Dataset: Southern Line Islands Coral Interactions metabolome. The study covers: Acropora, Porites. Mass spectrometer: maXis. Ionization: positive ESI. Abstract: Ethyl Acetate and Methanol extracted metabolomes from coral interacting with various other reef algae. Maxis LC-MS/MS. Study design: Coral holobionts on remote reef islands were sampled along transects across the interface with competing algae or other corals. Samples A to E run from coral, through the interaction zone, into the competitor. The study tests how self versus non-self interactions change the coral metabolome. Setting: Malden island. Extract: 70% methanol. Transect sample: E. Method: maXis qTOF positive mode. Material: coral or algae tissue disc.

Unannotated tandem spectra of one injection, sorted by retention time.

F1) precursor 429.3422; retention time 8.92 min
  96.8716 (22)
  105.0777 (25)
  109.1020 (21)
  111.1195 (24)
  115.0539 (23)
  122.1077 (25)
  149.1030 (27)
  151.0781 (23)
  152.0840 (22)
  165.0910 (100)
  171.1004 (29)
  184.1814 (23)
  187.1591 (22)
  201.0887 (28)
  211.1452 (28)
  224.2299 (22)
  226.9462 (22)
  235.1546 (26)
  239.1298 (22)
  250.0894 (23)
  258.1544 (24)
  259.2061 (35)
  260.2500 (25)
  263.1671 (22)
  269.1873 (25)
  282.3141 (25)
  301.2171 (24)
  313.2017 (23)
  328.2363 (54)
  360.0477 (21)
  373.2316 (21)
  374.2645 (26)
  412.3327 (68)
  413.2654 (25)
  413.3347 (62)
  427.3232 (22)

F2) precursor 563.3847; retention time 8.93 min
  121.0697 (27)
  121.1024 (27)
  151.1074 (26)
  154.0206 (32)
  158.0681 (29)
  173.1345 (28)
  179.1116 (28)
  184.8843 (27)
  193.0756 (31)
  197.1121 (28)
  212.1626 (27)
  221.1588 (29)
  226.9482 (51)
  239.1298 (28)
  294.1979 (28)
  301.1757 (34)
  319.2303 (34)
  335.1454 (29)
  338.2057 (29)
  349.1565 (29)
  353.2931 (27)
  362.9274 (27)
  365.1603 (34)
  375.3357 (34)
  415.3524 (32)
  497.2558 (28)
  517.3876 (32)
  520.5763 (44)
  544.4070 (43)
  560.3655 (69)
  560.4355 (38)
  561.3173 (100)
  561.3506 (68)
  561.4087 (44)
  561.4510 (42)
  563.3792 (84)

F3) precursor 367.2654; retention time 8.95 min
  52.9287 (39)
  110.0604 (100)
  111.0649 (43)
  123.1170 (34)
  135.1112 (46)
  137.0557 (48)
  141.0679 (33)
  151.0658 (49)
  153.9982 (37)
  164.9143 (38)
  165.0523 (38)
  165.0856 (47)
  173.1291 (48)
  179.1035 (51)
  179.1808 (50)
  181.0292 (40)
  181.1229 (51)
  190.1085 (50)
  193.0893 (34)
  207.0678 (44)
  209.1955 (39)
  213.0707 (58)
  221.1181 (63)
  237.1119 (42)
  245.1534 (48)
  250.1050 (42)
  253.1485 (41)
  254.9218 (46)
  256.2296 (40)
  270.1056 (37)
  279.1492 (38)
  283.0869 (54)
  305.1747 (41)
  327.2311 (39)
  341.2305 (43)
  365.0080 (34)

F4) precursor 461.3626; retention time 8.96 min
  98.0623 (42)
  125.0948 (30)
  127.1108 (32)
  135.0534 (45)
  139.0094 (38)
  178.0901 (30)
  188.0477 (33)
  197.0728 (27)
  219.1299 (38)
  231.0915 (31)
  235.1301 (33)
  303.1580 (33)
  317.2525 (29)
  329.2034 (30)
  347.1843 (33)
  357.3711 (44)
  370.3165 (31)
  373.2331 (31)
  375.3277 (30)
  385.1544 (28)
  389.2513 (30)
  390.2883 (30)
  391.2679 (46)
  393.2705 (29)
  396.2165 (33)
  401.1898 (33)
  401.2878 (30)
  422.2063 (33)
  431.3430 (30)
  442.3534 (32)
  443.3406 (51)
  444.2978 (30)
  459.3436 (72)
  459.4176 (46)
  459.5086 (32)
  461.3577 (100)

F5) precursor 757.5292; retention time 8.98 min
  133.1063 (48)
  153.0516 (49)
  175.1340 (64)
  197.1124 (49)
  221.1089 (53)
  226.9536 (54)
  235.1581 (49)
  248.1673 (54)
  277.1151 (51)
  277.8313 (47)
  279.1665 (55)
  298.1787 (47)
  303.6683 (61)
  307.7852 (76)
  321.1113 (52)
  334.3303 (51)
  346.2957 (47)
  349.3051 (100)
  354.9042 (51)
  367.2062 (67)
  368.1794 (59)
  390.2617 (53)
  414.2701 (47)
  417.2896 (63)
  422.8905 (47)
  428.2157 (51)
  469.2878 (48)
  475.3912 (64)
  500.5642 (69)
  522.5806 (51)
  595.9926 (47)
  634.9159 (54)
  643.0613 (59)
  712.3682 (64)
  712.4221 (61)
  713.3834 (57)

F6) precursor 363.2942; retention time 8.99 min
  97.8793 (20)
  107.0807 (18)
  110.0618 (32)
  121.0612 (16)
  122.0728 (18)
  123.0788 (100)
  129.0708 (13)
  133.1018 (31)
  135.0839 (16)
  140.9903 (16)
  147.0786 (19)
  147.1148 (18)
  149.1277 (18)
  158.9630 (29)
  159.1125 (18)
  179.1434 (72)
  180.1428 (30)
  180.1791 (20)
  189.1196 (14)
  189.1634 (20)
  194.1700 (19)
  197.1293 (14)
  199.0650 (18)
  203.1393 (18)
  210.1904 (21)
  249.1686 (16)
  249.2126 (19)
  251.1329 (15)
  261.1665 (18)
  263.1674 (16)
  274.7778 (16)
  276.0858 (17)
  289.2491 (17)
  301.2075 (18)
  361.2354 (20)
  361.3549 (16)

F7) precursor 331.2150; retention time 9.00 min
  103.0416 (29)
  107.0868 (100)
  123.1152 (71)
  133.0949 (77)
  166.0849 (80)
  181.0083 (29)
  188.9716 (79)
  193.0788 (66)
  193.7958 (34)
  197.1377 (73)
  198.1226 (57)
  203.0583 (36)
  217.1170 (75)
  234.1460 (84)
  244.9329 (11)
  261.1215 (48)
  275.1243 (77)
  285.1409 (34)
  329.1950 (59)

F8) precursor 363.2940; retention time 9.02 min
  95.0858 (16)
  107.0848 (15)
  108.8654 (19)
  109.0994 (19)
  111.0828 (23)
  115.0521 (15)
  121.0622 (21)
  122.1059 (18)
  123.0770 (18)
  125.0974 (15)
  131.0843 (15)
  133.0949 (17)
  133.9804 (20)
  137.0899 (18)
  158.1135 (19)
  159.1187 (21)
  163.0669 (16)
  165.0892 (20)
  179.1418 (100)
  191.0625 (25)
  193.1646 (17)
  201.1541 (19)
  203.1434 (17)
  207.0684 (21)
  209.0378 (17)
  235.1269 (18)
  240.1657 (16)
  246.0493 (18)
  249.1153 (17)
  261.2534 (21)
  289.2119 (16)
  307.2244 (20)
  321.2506 (23)
  361.2181 (53)
  361.2780 (36)
  361.3527 (17)

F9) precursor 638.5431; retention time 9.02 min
  144.1008 (16)
  151.1545 (10)
  158.9630 (12)
  167.0970 (9)
  171.0592 (17)
  175.1517 (16)
  184.0738 (11)
  194.1590 (10)
  211.0917 (9)
  214.1648 (10)
  226.9513 (35)
  228.0946 (10)
  228.9491 (10)
  253.1335 (12)
  264.2473 (12)
  265.2026 (10)
  280.2019 (10)
  286.3050 (12)
  292.1676 (10)
  295.1853 (11)
  297.9453 (9)
  334.2723 (10)
  339.1516 (12)
  341.1521 (14)
  349.2355 (10)
  367.1798 (10)
  393.2164 (10)
  413.1895 (11)
  427.2816 (12)
  431.3188 (14)
  445.3738 (11)
  467.3069 (10)
  563.3771 (15)
  570.4713 (12)
  618.4101 (12)
  638.5338 (100)

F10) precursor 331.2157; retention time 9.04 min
  95.0878 (74)
  96.0489 (100)
  105.0759 (80)
  107.0848 (76)
  117.0697 (78)
  123.1130 (63)
  125.0930 (78)
  150.0991 (80)
  231.1559 (63)
  244.8614 (57)
  268.2712 (59)
  272.1449 (63)
  304.8802 (50)
  329.1982 (70)

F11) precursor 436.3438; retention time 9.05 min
  95.0868 (69)
  117.0676 (57)
  121.0995 (83)
  123.0225 (59)
  123.0865 (57)
  135.1117 (63)
  150.0845 (64)
  150.1064 (84)
  154.0976 (100)
  163.1487 (54)
  177.1094 (67)
  184.8902 (54)
  191.0763 (54)
  193.1951 (56)
  200.8466 (63)
  204.0665 (61)
  219.0158 (64)
  221.0706 (57)
  224.1173 (89)
  251.1173 (61)
  256.3037 (60)
  270.3158 (54)
  275.1541 (74)
  277.1784 (53)
  279.2067 (59)
  280.2253 (59)
  295.1520 (69)
  306.2441 (63)
  310.2486 (61)
  323.2300 (54)
  349.1910 (67)
  362.2879 (64)
  371.3027 (59)
  377.2329 (53)
  410.3826 (86)
  433.2955 (86)

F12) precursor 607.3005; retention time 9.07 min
  125.0952 (15)
  129.0663 (21)
  181.1264 (15)
  203.1718 (15)
  207.2174 (14)
  219.0923 (14)
  221.1120 (16)
  237.1156 (15)
  249.1467 (15)
  253.1474 (15)
  262.2452 (17)
  263.2453 (17)
  267.1184 (15)
  275.1904 (16)
  279.2232 (15)
  295.1512 (34)
  301.1799 (14)
  301.2075 (15)
  307.1565 (15)
  333.2324 (15)
  337.2003 (17)
  349.3174 (15)
  363.2848 (19)
  370.9958 (17)
  385.1008 (15)
  388.3298 (14)
  389.1461 (16)
  414.7486 (21)
  489.3091 (14)
  537.3526 (20)
  548.2169 (17)
  588.4999 (15)
  605.4133 (19)
  605.4692 (19)
  605.5235 (22)
  607.2914 (100)

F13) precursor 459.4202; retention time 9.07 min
  109.0991 (48)
  127.0775 (42)
  137.0596 (50)
  138.0891 (54)
  157.0791 (63)
  164.0545 (54)
  179.1467 (45)
  180.1070 (48)
  187.1105 (45)
  188.1575 (56)
  195.0835 (48)
  195.1364 (43)
  207.1028 (69)
  221.1179 (48)
  221.1416 (54)
  227.1367 (54)
  244.8893 (46)
  249.1812 (42)
  263.1194 (42)
  271.0460 (45)
  271.2787 (45)
  293.1516 (46)
  294.2294 (54)
  302.1893 (52)
  303.2074 (46)
  325.1687 (58)
  350.8143 (42)
  361.2633 (42)
  368.9783 (45)
  377.3243 (46)
  385.3000 (50)
  389.2442 (55)
  443.4312 (49)
  457.2546 (55)
  457.2632 (51)
  457.3535 (100)

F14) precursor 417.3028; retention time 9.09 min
  64.8861 (39)
  91.0501 (40)
  97.0658 (38)
  105.0677 (38)
  121.0660 (37)
  127.0371 (46)
  137.0596 (33)
  137.1295 (38)
  151.1091 (45)
  159.1105 (39)
  161.0956 (44)
  171.1190 (36)
  173.0773 (39)
  178.1252 (40)
  187.1105 (38)
  190.1694 (35)
  197.1237 (37)
  231.1679 (34)
  243.1731 (40)
  255.1800 (34)
  257.1934 (52)
  279.1667 (37)
  280.2219 (42)
  293.1379 (63)
  297.2517 (42)
  303.1208 (37)
  305.2034 (37)
  319.3663 (44)
  359.2597 (38)
  361.2495 (51)
  363.2895 (47)
  385.2659 (56)
  386.2696 (52)
  415.2508 (100)
  415.2779 (36)
  417.2984 (35)

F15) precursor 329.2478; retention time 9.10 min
  97.0992 (100)
  103.0780 (62)
  108.0881 (47)
  112.9969 (74)
  118.9681 (70)
  161.1006 (62)
  171.1138 (61)
  179.1041 (50)
  179.1360 (44)
  185.1013 (48)
  191.0240 (58)
  217.0818 (61)
  236.0717 (62)
  239.2997 (27)
  248.1863 (9)
  264.2085 (64)
  268.2646 (47)
  269.1455 (65)
  269.2631 (68)
  286.8373 (23)
  287.7346 (58)
  327.2213 (68)

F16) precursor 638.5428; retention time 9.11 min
  95.0878 (44)
  119.0897 (33)
  121.0613 (30)
  125.0596 (31)
  125.1331 (32)
  144.1152 (32)
  175.1454 (65)
  193.1583 (55)
  206.9769 (33)
  211.0860 (38)
  223.2094 (30)
  227.0858 (33)
  248.1738 (37)
  262.2582 (35)
  267.1185 (32)
  267.2696 (50)
  278.1966 (30)
  295.1854 (100)
  297.1996 (30)
  298.2065 (31)
  305.3044 (37)
  329.1793 (52)
  329.2402 (97)
  331.1646 (32)
  341.1559 (35)
  346.3146 (31)
  359.1920 (30)
  397.7843 (33)
  467.2683 (31)
  485.3023 (33)
  508.3833 (33)
  539.3432 (38)
  581.3088 (37)
  604.8742 (30)
  635.4326 (75)
  636.3981 (37)

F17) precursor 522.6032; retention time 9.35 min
  111.1176 (20)
  119.0896 (14)
  126.0229 (15)
  141.0853 (16)
  151.1494 (14)
  155.1071 (14)
  164.0825 (18)
  177.0854 (17)
  183.2133 (16)
  185.1138 (28)
  197.0762 (17)
  239.0780 (15)
  246.1429 (16)
  268.0820 (14)
  268.3069 (14)
  271.3146 (17)
  284.2911 (16)
  305.2520 (14)
  319.2381 (15)
  341.3064 (15)
  357.3130 (25)
  360.3167 (15)
  394.2826 (15)
  431.2484 (19)
  455.9023 (16)
  465.2781 (15)
  466.5540 (14)
  480.9622 (16)
  481.2830 (100)
  481.3857 (29)
  482.2871 (25)
  482.5480 (15)
  519.3599 (14)
  519.4034 (22)
  520.3233 (19)
  520.3575 (19)

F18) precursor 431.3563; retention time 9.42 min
  90.9742 (31)
  110.0691 (54)
  121.0854 (29)
  123.0866 (34)
  123.1153 (26)
  135.1243 (29)
  139.0756 (25)
  149.0938 (31)
  152.0818 (30)
  158.9640 (27)
  165.0938 (27)
  175.1495 (32)
  192.1867 (32)
  193.0872 (27)
  227.1428 (27)
  245.1543 (55)
  252.0802 (36)
  259.1346 (26)
  275.1575 (35)
  279.1901 (26)
  305.2146 (29)
  319.1886 (32)
  355.2234 (27)
  357.1956 (29)
  375.2173 (38)
  375.3214 (27)
  382.3212 (27)
  383.3298 (27)
  389.2916 (29)
  390.1835 (31)
  399.3221 (100)
  400.3268 (32)
  412.3514 (28)
  414.3527 (68)
  415.2110 (26)
  431.3518 (27)

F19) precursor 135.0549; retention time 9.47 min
  105.9795 (14)
  106.0697 (28)
  107.0662 (11)
  119.9643 (31)
  120.0802 (17)
  121.0865 (100)
  132.0659 (24)

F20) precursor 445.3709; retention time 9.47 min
  135.0838 (34)
  155.1418 (25)
  158.9579 (36)
  166.2054 (19)
  175.0360 (19)
  191.1091 (19)
  207.0998 (26)
  209.1111 (19)
  225.1133 (17)
  237.1492 (19)
  238.1064 (17)
  255.1227 (18)
  271.6983 (20)
  277.1383 (24)
  284.2844 (19)
  297.2137 (18)
  309.1415 (19)
  313.1578 (18)
  321.2361 (18)
  332.9525 (20)
  333.1631 (23)
  333.2794 (24)
  342.1820 (21)
  347.1777 (22)
  351.3474 (28)
  361.2427 (20)
  367.0461 (21)
  390.2381 (19)
  397.1886 (21)
  399.3295 (22)
  401.2409 (22)
  401.3071 (26)
  403.3167 (24)
  443.2449 (19)
  443.3462 (41)
  445.3662 (100)

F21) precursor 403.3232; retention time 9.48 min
  107.0827 (52)
  128.9532 (65)
  137.0898 (52)
  139.8322 (48)
  149.1325 (59)
  177.1039 (57)
  177.1224 (61)
  185.1310 (62)
  191.0651 (59)
  195.1001 (51)
  209.0722 (61)
  214.1446 (67)
  229.1296 (62)
  249.1120 (65)
  255.1608 (57)
  261.1085 (51)
  263.1257 (49)
  266.2212 (54)
  275.1143 (58)
  277.1251 (61)
  284.2642 (64)
  290.1399 (100)
  313.1920 (71)
  317.2320 (51)
  331.2082 (55)
  333.1447 (51)
  333.1958 (52)
  333.2685 (49)
  339.1770 (49)
  345.2150 (68)
  347.2445 (51)
  349.1973 (55)
  359.1765 (64)
  383.2515 (51)
  401.2204 (59)
  401.2689 (59)

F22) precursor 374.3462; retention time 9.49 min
  93.0569 (17)
  105.0706 (19)
  109.1021 (9)
  121.1070 (18)
  123.0422 (20)
  132.0790 (30)
  147.1181 (27)
  149.0497 (15)
  150.0924 (100)
  151.0342 (16)
  151.0954 (19)
  161.0954 (25)
  164.9273 (16)
  165.9667 (18)
  169.0216 (17)
  192.0732 (15)
  199.0002 (20)
  205.0824 (18)
  212.1105 (13)
  221.1117 (10)
  229.0812 (10)
  237.1061 (20)
  249.1243 (18)
  250.1023 (19)
  261.1372 (17)
  275.1255 (18)
  277.1381 (18)
  283.2649 (22)
  289.1302 (24)
  299.1450 (19)
  301.1208 (14)
  303.8242 (20)
  309.1728 (16)
  315.7021 (14)
  359.2508 (16)
  374.3415 (19)

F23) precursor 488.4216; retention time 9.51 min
  123.1172 (9)
  128.1159 (8)
  137.0593 (9)
  150.9803 (9)
  163.0666 (9)
  179.0771 (12)
  187.1183 (8)
  191.1447 (9)
  193.0854 (8)
  259.1628 (9)
  262.9252 (9)
  263.1608 (8)
  267.1179 (8)
  268.2981 (7)
  285.0799 (8)
  298.1646 (7)
  317.1004 (7)
  317.7174 (8)
  319.1491 (8)
  333.2317 (8)
  336.1519 (9)
  347.1847 (8)
  375.3166 (9)
  376.2028 (7)
  389.3377 (8)
  392.3005 (8)
  393.2906 (8)
  418.3793 (8)
  429.2491 (14)
  429.2907 (8)
  431.3510 (13)
  474.2196 (8)
  485.3323 (9)
  485.5315 (12)
  486.3995 (15)
  488.4153 (100)

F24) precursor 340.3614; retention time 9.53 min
  88.0743 (5)
  95.0859 (8)
  97.1013 (7)
  102.0964 (6)
  107.0870 (6)
  109.1005 (6)
  111.0465 (5)
  114.1021 (7)
  121.0658 (7)
  123.0381 (6)
  124.1222 (7)
  128.1456 (6)
  135.1164 (16)
  137.0924 (6)
  137.1320 (7)
  153.0790 (7)
  160.9973 (8)
  167.1487 (7)
  173.1220 (6)
  192.1896 (7)
  205.0488 (5)
  217.0880 (5)
  228.1820 (9)
  255.1454 (5)
  270.2801 (6)
  270.3259 (6)
  271.3184 (6)
  283.1853 (5)
  295.1591 (7)
  296.3400 (5)
  298.2927 (5)
  299.3180 (5)
  306.2444 (7)
  328.7356 (7)
  338.3414 (6)
  340.3573 (100)

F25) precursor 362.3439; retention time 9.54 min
  105.0720 (60)
  121.0636 (50)
  123.0822 (100)
  136.1201 (10)
  137.0598 (61)
  137.1600 (21)
  158.9645 (91)
  176.0912 (36)
  179.1043 (50)
  181.0889 (66)
  196.8391 (6)
  203.1409 (45)
  213.8335 (16)
  235.0975 (70)
  235.1677 (46)
  237.1160 (40)
  251.1268 (50)
  257.1841 (44)
  261.1379 (51)
  265.0636 (44)
  277.1687 (67)
  289.1615 (42)
  301.1872 (19)
  303.1745 (60)
  305.0509 (34)
  305.2119 (54)
  307.2274 (48)
  308.2923 (35)
  315.1480 (44)
  319.0893 (44)
  319.1889 (53)
  327.3081 (53)
  344.1921 (55)
  345.2379 (40)
  348.1581 (48)
  360.3399 (35)

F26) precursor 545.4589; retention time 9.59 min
  123.0821 (16)
  127.0775 (15)
  134.9993 (18)
  139.0685 (15)
  158.9630 (16)
  193.0844 (23)
  203.0328 (17)
  209.1097 (17)
  249.1812 (15)
  261.2598 (15)
  263.1678 (16)
  275.1342 (21)
  279.1966 (16)
  282.1475 (16)
  286.3083 (15)
  295.1420 (15)
  308.2010 (15)
  312.8833 (18)
  335.2506 (15)
  342.8304 (18)
  363.2696 (16)
  433.3175 (16)
  442.2709 (16)
  447.2406 (15)
  447.3838 (17)
  458.4241 (15)
  477.3376 (24)
  502.5039 (17)
  525.4244 (23)
  527.4451 (30)
  528.4452 (20)
  542.8503 (16)
  543.3091 (16)
  543.3776 (32)
  543.4379 (100)
  543.5574 (18)

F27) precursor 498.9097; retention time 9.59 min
  123.0423 (36)
  137.0938 (45)
  137.1412 (25)
  139.0732 (25)
  139.9783 (26)
  151.1567 (30)
  158.0934 (28)
  158.9622 (100)
  183.0679 (24)
  195.1002 (24)
  209.1155 (22)
  221.1060 (25)
  226.9494 (90)
  229.0876 (22)
  229.1569 (25)
  239.1340 (30)
  275.1144 (25)
  280.3018 (24)
  291.2259 (27)
  372.7037 (24)
  391.3321 (28)
  431.3022 (23)
  443.3431 (27)
  468.8182 (23)
  478.4558 (25)
  478.5614 (28)
  483.3354 (24)
  485.4073 (30)
  495.5638 (39)
  496.2707 (28)
  496.3304 (27)
  496.4566 (29)
  496.8326 (47)
  497.2557 (24)
  497.3147 (33)
  497.3536 (27)

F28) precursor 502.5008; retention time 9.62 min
  114.0869 (54)
  158.9664 (55)
  164.0390 (54)
  165.1293 (46)
  190.1253 (56)
  193.0869 (46)
  203.0297 (57)
  205.0796 (47)
  205.1172 (55)
  207.1025 (48)
  209.0778 (59)
  234.1152 (51)
  247.2086 (48)
  251.0874 (46)
  256.2682 (51)
  259.1277 (48)
  265.0953 (65)
  291.1375 (47)
  316.7038 (47)
  317.2034 (59)
  324.3291 (57)
  341.8063 (53)
  377.3322 (52)
  389.1691 (49)
  389.3026 (46)
  403.3170 (51)
  420.2462 (52)
  433.2921 (47)
  443.2448 (49)
  443.3305 (52)
  447.3116 (48)
  459.3719 (48)
  469.3995 (47)
  499.3106 (88)
  499.8059 (48)
  500.5188 (100)

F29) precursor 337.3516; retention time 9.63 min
  53.9442 (23)
  97.1009 (48)
  100.0750 (64)
  101.0410 (64)
  105.0655 (73)
  109.1020 (63)
  111.0817 (100)
  114.0867 (40)
  115.0518 (36)
  121.1069 (51)
  123.0884 (37)
  123.1162 (84)
  124.8679 (49)
  135.1160 (69)
  142.1598 (60)
  152.9972 (45)
  161.1179 (55)
  181.0882 (40)
  184.9980 (62)
  235.0844 (18)
  235.1272 (36)
  251.2869 (26)
  252.0605 (23)
  275.1699 (51)
  279.1461 (41)
  279.1993 (42)
  319.1770 (27)
  321.0608 (14)
  335.1818 (53)
  335.2110 (40)

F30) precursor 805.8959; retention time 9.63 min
  126.0003 (4)
  157.0984 (5)
  193.0756 (4)
  226.8423 (4)
  226.9465 (6)
  226.9745 (4)
  242.9274 (4)
  249.1492 (4)
  266.2142 (4)
  273.1537 (4)
  277.1611 (4)
  309.9884 (4)
  326.2527 (4)
  327.9013 (4)
  337.3571 (4)
  353.8508 (4)
  379.2170 (4)
  394.3411 (4)
  402.0459 (4)
  416.3583 (4)
  430.9086 (4)
  442.2992 (4)
  452.5162 (15)
  466.4800 (4)
  466.5335 (100)
  467.5355 (30)
  468.5475 (8)
  482.5329 (5)
  503.3995 (4)
  707.4532 (4)
  710.3759 (6)
  711.3626 (5)
  737.4974 (6)
  741.6091 (6)
  803.0768 (4)
  803.4333 (6)

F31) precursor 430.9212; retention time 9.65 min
  99.0464 (14)
  107.9721 (16)
  125.0972 (13)
  158.9622 (100)
  179.0585 (16)
  193.0758 (13)
  217.1108 (17)
  226.9481 (81)
  233.0658 (14)
  261.0986 (13)
  261.1565 (17)
  265.1342 (15)
  292.0242 (13)
  294.2016 (15)
  295.1651 (15)
  315.1931 (19)
  324.3361 (13)
  336.2835 (18)
  347.1923 (17)
  353.1738 (17)
  361.2349 (14)
  364.7691 (18)
  369.2454 (14)
  371.1755 (17)
  373.2682 (15)
  375.3283 (14)
  386.1399 (16)
  386.3433 (15)
  405.1772 (14)
  429.2230 (27)
  429.2339 (26)
  429.2617 (49)
  429.2891 (30)
  429.3288 (33)
  429.3723 (21)

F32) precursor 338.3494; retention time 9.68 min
  91.0522 (81)
  97.1112 (81)
  105.0680 (65)
  114.0915 (88)
  116.1136 (11)
  120.0977 (97)
  121.1009 (70)
  125.0598 (75)
  135.1189 (47)
  136.1109 (81)
  137.0552 (56)
  137.1438 (77)
  143.1255 (67)
  153.1653 (67)
  156.1329 (84)
  157.0894 (49)
  200.8582 (54)
  207.1061 (74)
  221.1243 (60)
  222.2236 (100)
  225.1617 (35)
  235.1343 (58)
  249.1534 (54)
  270.3195 (56)
  279.1566 (65)
  282.1147 (84)
  298.3067 (60)
  305.2458 (40)
  306.2829 (60)
  318.1694 (49)
  325.9666 (54)

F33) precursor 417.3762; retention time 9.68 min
  121.0658 (53)
  123.1177 (74)
  146.9799 (84)
  158.9433 (56)
  160.0215 (45)
  161.1338 (57)
  165.0531 (62)
  166.1186 (77)
  177.0911 (45)
  179.0698 (60)
  201.1601 (48)
  208.9922 (82)
  233.1110 (57)
  249.0592 (49)
  249.1409 (61)
  249.1754 (49)
  254.2943 (56)
  273.1411 (49)
  275.0919 (53)
  279.1174 (56)
  289.2226 (62)
  295.1525 (58)
  313.2009 (49)
  319.1820 (51)
  320.1463 (66)
  327.1672 (51)
  331.1798 (60)
  333.2112 (57)
  347.2528 (74)
  348.0470 (56)
  357.2111 (51)
  360.2495 (52)
  373.2657 (52)
  415.2287 (100)
  415.3495 (74)
  415.3941 (52)

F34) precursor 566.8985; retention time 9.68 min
  103.0075 (17)
  123.0823 (18)
  153.0890 (20)
  172.1102 (18)
  175.0260 (17)
  223.0879 (19)
  226.9528 (100)
  277.2783 (20)
  282.3144 (32)
  293.1880 (23)
  294.9390 (17)
  302.2038 (23)
  310.3205 (22)
  311.1999 (19)
  317.1052 (17)
  361.3383 (17)
  362.9271 (35)
  365.2325 (17)
  430.9202 (20)
  439.2549 (20)
  469.2977 (34)
  495.3470 (18)
  499.3595 (20)
  502.4269 (17)
  525.3337 (18)
  535.3163 (19)
  548.5818 (30)
  549.4927 (19)
  549.5889 (27)
  563.3513 (18)
  563.3907 (42)
  564.3887 (81)
  564.6650 (18)
  564.8436 (18)
  565.3242 (35)
  565.3804 (66)

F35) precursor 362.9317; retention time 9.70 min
  90.9762 (18)
  112.9612 (22)
  123.0426 (20)
  124.0470 (19)
  151.1473 (20)
  158.9646 (87)
  171.0595 (17)
  179.1151 (22)
  182.1512 (20)
  193.0820 (18)
  207.0947 (18)
  209.0728 (20)
  217.1146 (19)
  219.1075 (22)
  226.9485 (19)
  245.1609 (19)
  249.1051 (24)
  251.0873 (18)
  251.1272 (21)
  257.1078 (18)
  275.1613 (18)
  277.1345 (32)
  279.3236 (18)
  293.1878 (21)
  299.1908 (18)
  304.1971 (18)
  307.1195 (25)
  319.1426 (18)
  323.1161 (29)
  337.0918 (24)
  348.3145 (19)
  360.2987 (18)
  361.1613 (22)
  361.2344 (100)
  361.2691 (60)
  361.3438 (18)

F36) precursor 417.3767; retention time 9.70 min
  111.0424 (43)
  119.0856 (42)
  120.1588 (49)
  122.0599 (56)
  135.0541 (47)
  135.0819 (57)
  137.1298 (42)
  141.0851 (44)
  151.1497 (42)
  155.1075 (48)
  171.0621 (42)
  174.0478 (49)
  181.1212 (47)
  189.1639 (49)
  203.1864 (57)
  215.1045 (57)
  237.1529 (60)
  251.0893 (48)
  251.1177 (42)
  255.1170 (43)
  279.3070 (42)
  301.1149 (47)
  313.2010 (47)
  331.2269 (55)
  332.1658 (53)
  333.2404 (45)
  335.2489 (53)
  347.1935 (43)
  357.1585 (49)
  357.1859 (52)
  359.2190 (42)
  362.2280 (59)
  369.2200 (44)
  415.2076 (47)
  415.2816 (100)
  415.3417 (52)

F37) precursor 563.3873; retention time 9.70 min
  109.1067 (20)
  137.0972 (21)
  137.1252 (17)
  139.0735 (16)
  158.9627 (64)
  195.1312 (22)
  209.0699 (16)
  216.9240 (24)
  217.1586 (18)
  226.9529 (100)
  228.2364 (16)
  265.1085 (29)
  270.3131 (16)
  282.3120 (25)
  287.0638 (16)
  299.3044 (30)
  326.9052 (18)
  357.2766 (16)
  404.7380 (20)
  448.3462 (18)
  489.3013 (16)
  501.3777 (18)
  502.4956 (25)
  520.5862 (17)
  523.3832 (17)
  525.8312 (32)
  526.3516 (18)
  528.2986 (20)
  547.2958 (19)
  548.5792 (18)
  548.6423 (20)
  561.0565 (23)
  561.3588 (65)
  561.3941 (42)
  561.4475 (28)
  561.4745 (25)

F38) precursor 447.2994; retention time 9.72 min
  82.8767 (7)
  107.9661 (7)
  123.0402 (17)
  125.0174 (6)
  149.0938 (9)
  158.9606 (6)
  165.0939 (7)
  191.0654 (7)
  191.1837 (7)
  217.1700 (7)
  233.1149 (7)
  255.1580 (6)
  259.1283 (7)
  261.1571 (7)
  261.1989 (17)
  273.1934 (8)
  289.0971 (7)
  309.1229 (6)
  317.2892 (6)
  337.2010 (7)
  343.1625 (7)
  359.2562 (7)
  360.2868 (6)
  361.1601 (7)
  377.1784 (7)
  379.2686 (6)
  385.2427 (7)
  385.2711 (8)
  391.1474 (7)
  391.3049 (7)
  432.3035 (7)
  445.2517 (11)
  445.2657 (17)
  445.3236 (11)
  445.3552 (26)
  447.2936 (100)

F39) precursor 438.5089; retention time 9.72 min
  95.0471 (63)
  97.0993 (90)
  109.1003 (63)
  112.1250 (100)
  131.0069 (66)
  133.1065 (75)
  166.0107 (63)
  167.0740 (59)
  167.1383 (69)
  168.1124 (75)
  169.1203 (59)
  173.1269 (75)
  189.1636 (61)
  193.0818 (80)
  203.1351 (81)
  209.0783 (66)
  214.2498 (76)
  219.0895 (71)
  219.1750 (76)
  232.9023 (90)
  234.1279 (81)
  237.1496 (61)
  247.0934 (63)
  249.1563 (91)
  292.2358 (69)
  298.8015 (68)
  303.1176 (59)
  309.1664 (73)
  316.1663 (64)
  320.3276 (78)
  350.1924 (59)
  351.2323 (71)
  367.2182 (85)
  372.1625 (75)
  378.1686 (68)
  436.2389 (78)

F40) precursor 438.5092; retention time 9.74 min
  107.0888 (45)
  109.0991 (40)
  111.1175 (44)
  123.0842 (45)
  123.1173 (100)
  139.0190 (42)
  181.0268 (39)
  193.0455 (46)
  207.0195 (42)
  213.0711 (35)
  217.1109 (36)
  219.1362 (47)
  233.1175 (41)
  239.0778 (41)
  242.2841 (42)
  251.1232 (76)
  252.2502 (36)
  265.1083 (36)
  271.7900 (37)
  283.1344 (36)
  303.1447 (35)
  303.2764 (40)
  309.1617 (48)
  315.2675 (36)
  325.1504 (38)
  330.3100 (43)
  349.2015 (39)
  371.1579 (36)
  373.1569 (34)
  377.1777 (37)
  377.2164 (35)
  377.3207 (36)
  378.2647 (39)
  436.2521 (37)
  436.2969 (41)
  436.3801 (37)
